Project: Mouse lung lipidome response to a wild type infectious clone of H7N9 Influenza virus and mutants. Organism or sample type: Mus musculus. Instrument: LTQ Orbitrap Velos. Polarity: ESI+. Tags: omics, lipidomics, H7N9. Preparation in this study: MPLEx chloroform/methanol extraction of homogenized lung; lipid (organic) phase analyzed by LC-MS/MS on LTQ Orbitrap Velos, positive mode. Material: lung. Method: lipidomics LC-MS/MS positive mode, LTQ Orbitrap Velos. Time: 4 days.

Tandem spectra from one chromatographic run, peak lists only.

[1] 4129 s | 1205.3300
281.0505	62
282.0785	25
341.0334	58
342.0819	26
343.0939	26
355.0962	70
356.1017	66
357.1521	42
429.0713	100
430.1094	89
431.1182	81
432.1651	32
503.2782	48
504.2766	47
505.2750	29
506.2827	21
1172.3191	24
1188.5306	19

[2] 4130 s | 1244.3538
807.0095	40
964.1536	13
1031.3744	35
1033.8730	43
1050.5242	22
1085.7909	25
1086.9556	42
1129.0928	16
1140.2335	16
1145.6595	22
1153.6089	22
1185.3645	18
1201.3789	28
1226.9636	100
1228.5404	48

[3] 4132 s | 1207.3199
281.1505	47
282.1464	25
283.1542	34
341.0614	28
343.0186	41
355.1005	33
356.2123	37
357.1407	68
429.1754	32
430.2079	72
431.1512	100
432.1417	46
504.2074	35
505.2609	29
506.1904	32
507.3190	24
1172.8418	24
1174.4476	25

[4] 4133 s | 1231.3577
483.4483	47
623.5322	55
737.6587	56
744.6766	57
842.9951	53
844.6824	54
847.6460	100
932.6781	49
979.5349	58
1036.3416	47
1044.2076	62
1066.0985	69
1075.7356	47
1144.6636	71
1187.1461	73
1199.3790	37
1214.2349	60
1215.3063	88

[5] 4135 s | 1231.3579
355.0156	23
503.1776	26
551.7115	40
645.3243	39
821.5754	43
840.2427	46
872.7511	29
907.7970	49
938.0449	25
1014.0120	23
1035.0779	21
1065.1853	39
1098.1954	73
1171.3997	42
1182.3137	31
1186.1357	25
1193.3434	31
1213.2136	100

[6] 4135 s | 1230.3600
313.2805	8
355.0925	9
429.1977	22
505.7867	9
576.5497	13
679.2752	12
938.9391	18
989.1086	12
1097.1467	14
1130.2153	11
1149.3232	18
1168.3723	15
1172.4097	13
1184.4194	8
1187.8838	17
1206.2426	12
1210.8798	20
1212.3209	100

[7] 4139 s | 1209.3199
281.0605	64
283.0378	47
342.0869	36
343.0349	47
355.0812	54
356.1469	42
357.0833	76
358.1246	75
359.1107	43
430.0980	80
431.1762	96
432.1881	100
433.1641	66
434.1474	33
505.2105	55
506.2027	56
507.0696	66
1192.2777	64

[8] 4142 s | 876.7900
95.0857	56
161.8080	41
184.0724	68
238.9207	37
275.8874	39
360.7526	38
428.9103	54
499.7409	44
574.2646	49
575.5000	86
576.4893	76
577.5085	100
578.5078	63
595.4697	49
597.4893	51
620.4735	93
622.5229	37
674.4445	42

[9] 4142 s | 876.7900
574.5369	13
575.5619	35
576.5704	35
577.5553	40
578.5331	31
579.5819	19
595.5017	52
597.5305	68
601.5834	12
602.5442	14
603.5621	26
604.5781	36
605.5302	23
619.5648	12
620.5918	10
621.5436	22
623.5504	65
859.8158	100

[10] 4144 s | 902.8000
575.5819	5
597.5433	83
598.5669	48
599.5464	27
600.5769	15
602.5780	7
603.6852	7
619.5048	24
620.5439	19
621.5757	63
622.5372	36
623.5858	20
645.5168	100
646.5585	68
647.6466	13
648.5564	9
884.9479	6
885.8765	23

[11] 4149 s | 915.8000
469.4409	15
573.6140	8
575.5865	12
599.6819	12
601.6758	17
602.6740	12
615.6145	14
616.6383	24
617.6030	15
618.5635	24
659.6943	8
855.9171	41
856.9508	9
879.9811	9
880.9733	20
897.0593	20
897.9948	57
898.8553	100

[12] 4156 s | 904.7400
597.6273	2
599.6365	3
601.6692	6
621.6735	46
622.7115	17
623.6129	63
624.5768	22
625.5957	4
647.6168	3
904.7323	100

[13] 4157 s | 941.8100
391.2562	7
551.5170	7
611.5876	6
643.5149	8
659.5527	13
661.6188	13
673.5853	8
685.5074	13
837.8234	7
880.0548	6
881.8082	39
882.6370	14
884.0009	12
900.2389	7
905.9044	12
923.2300	25
923.9709	100
925.0286	14

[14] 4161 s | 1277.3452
281.0111	55
282.0258	19
325.0238	14
326.9311	12
341.0983	39
342.0818	18
343.0192	10
355.0313	100
356.0582	45
357.0091	34
429.1036	94
430.1720	45
431.0963	26
503.1859	47
504.1693	35
505.1709	27
1245.4050	17
1261.4415	11

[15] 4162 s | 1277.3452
267.1518	11
281.0405	36
282.1642	9
325.0621	12
327.0826	13
341.0805	32
342.1153	14
355.0643	100
356.0788	42
369.1692	8
370.1791	6
416.1523	7
429.1331	80
430.2081	52
503.2704	39
504.2295	24
1243.4679	7
1244.3705	14

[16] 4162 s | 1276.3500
266.9084	8
280.9850	40
295.0154	4
324.9590	10
326.9243	5
340.9594	35
355.0255	100
369.1153	4
415.0254	11
429.0601	95
503.1015	74
577.1934	8
1021.2678	7
1242.4194	6
1243.2576	8
1259.3290	4

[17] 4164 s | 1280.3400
281.1277	30
282.0676	28
327.0275	23
341.0245	33
342.1077	35
343.0621	38
355.0841	99
356.0431	54
357.1445	100
416.8967	25
429.1837	84
430.1108	52
431.2457	66
432.1578	23
503.1378	40
504.0834	48
505.1192	50
506.1228	26

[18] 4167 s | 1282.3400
282.0992	57
283.1041	74
327.0068	41
341.0702	42
343.0096	52
355.1794	98
356.1180	74
357.0936	93
358.1252	39
429.2059	47
430.1787	40
431.1418	100
432.1152	57
433.1461	46
505.2134	100
506.1651	38
507.2330	42
1249.2462	42

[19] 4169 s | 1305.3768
295.1681	21
429.1654	47
479.3640	32
577.3221	21
654.5982	36
796.7009	27
818.7554	34
977.1183	46
1024.1228	29
1038.4623	22
1056.0427	37
1076.0334	35
1202.0314	36
1243.2998	22
1245.1562	34
1276.0942	44
1277.7161	26
1287.3973	100

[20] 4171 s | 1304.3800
341.1173	15
355.1946	27
413.8753	15
429.1953	27
441.8554	16
701.6533	29
811.5660	15
849.9882	31
1016.2507	15
1113.1692	22
1144.1738	16
1215.1665	23
1244.3246	42
1251.4257	23
1257.4160	17
1259.3524	23
1269.2435	17
1286.2678	100

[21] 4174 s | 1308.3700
320.2861	12
673.7164	12
682.7418	12
747.8896	19
823.6484	13
880.1445	17
984.2981	12
1025.3282	12
1079.2999	19
1168.9143	14
1189.6654	12
1213.2432	15
1223.3234	12
1246.4977	15
1248.4211	33
1263.4647	40
1278.3496	16
1290.3292	100

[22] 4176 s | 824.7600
523.5658	15
524.5310	41
525.5428	31
549.6000	30
550.5793	100
551.5734	100
552.5762	28
553.5527	26
577.6031	12
578.5920	46
579.5730	50
764.7166	3
765.7189	7
806.8441	7
807.8197	14

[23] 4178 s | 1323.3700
745.7458	28
811.9781	14
845.1976	14
855.9185	16
867.0267	20
926.9635	16
992.1298	26
1036.8762	19
1069.7494	25
1155.3088	17
1177.8457	17
1206.5667	17
1287.3088	18
1289.4899	43
1292.8809	26
1304.6423	19
1305.5526	100
1306.8397	15

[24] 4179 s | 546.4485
352.9988	4
447.3292	100
458.3246	3
483.3918	9
487.7642	5
488.5151	5
510.3598	4
511.4384	4
527.6365	13
528.4932	33
529.4189	54

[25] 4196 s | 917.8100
425.2657	9
575.6844	15
576.6562	9
577.5832	8
601.5758	26
602.5948	23
603.5559	25
604.6152	15
617.6575	29
618.5388	100
619.5256	15
620.6581	30
661.6388	13
857.8879	23
872.9156	11
882.6366	38
899.2024	11
900.5930	84

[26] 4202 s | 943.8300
321.1442	8
348.2477	9
557.3505	8
577.6879	9
578.6451	10
601.6488	23
611.7727	8
661.4800	14
663.6929	15
673.6356	10
686.9894	14
687.7924	12
811.8422	7
813.9264	10
883.7838	15
912.0835	11
925.9414	100
927.0449	22

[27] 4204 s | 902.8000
601.6190	30
602.5858	79
603.5621	96
604.5549	35
605.5870	40
629.5986	4
867.8514	11
884.8265	9
885.8497	100

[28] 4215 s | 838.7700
537.5289	22
538.5677	49
539.5410	42
550.5446	14
551.5637	22
552.5756	27
553.5710	26
563.6030	31
564.5839	100
565.5676	100
566.5309	11
567.5825	10
577.6038	14
578.5816	47
579.5847	51
778.6571	43
779.6786	46
821.8429	21

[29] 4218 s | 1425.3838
324.9765	16
355.0403	27
356.1087	13
357.3824	66
429.0995	100
430.1463	49
431.2127	46
503.2784	42
504.4192	14
505.2432	31
849.2885	53
949.2361	39
1064.5645	18
1112.0992	57
1170.0721	20
1240.0103	44
1303.5006	16
1378.2476	16

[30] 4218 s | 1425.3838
325.0467	27
326.9241	23
341.0903	68
353.2332	17
355.1584	66
415.2230	21
429.2134	100
430.1080	51
503.2386	51
504.1836	19
577.6852	35
684.5421	19
714.8830	19
873.3694	22
875.1755	16
1365.4005	26
1391.9265	34
1407.3817	52
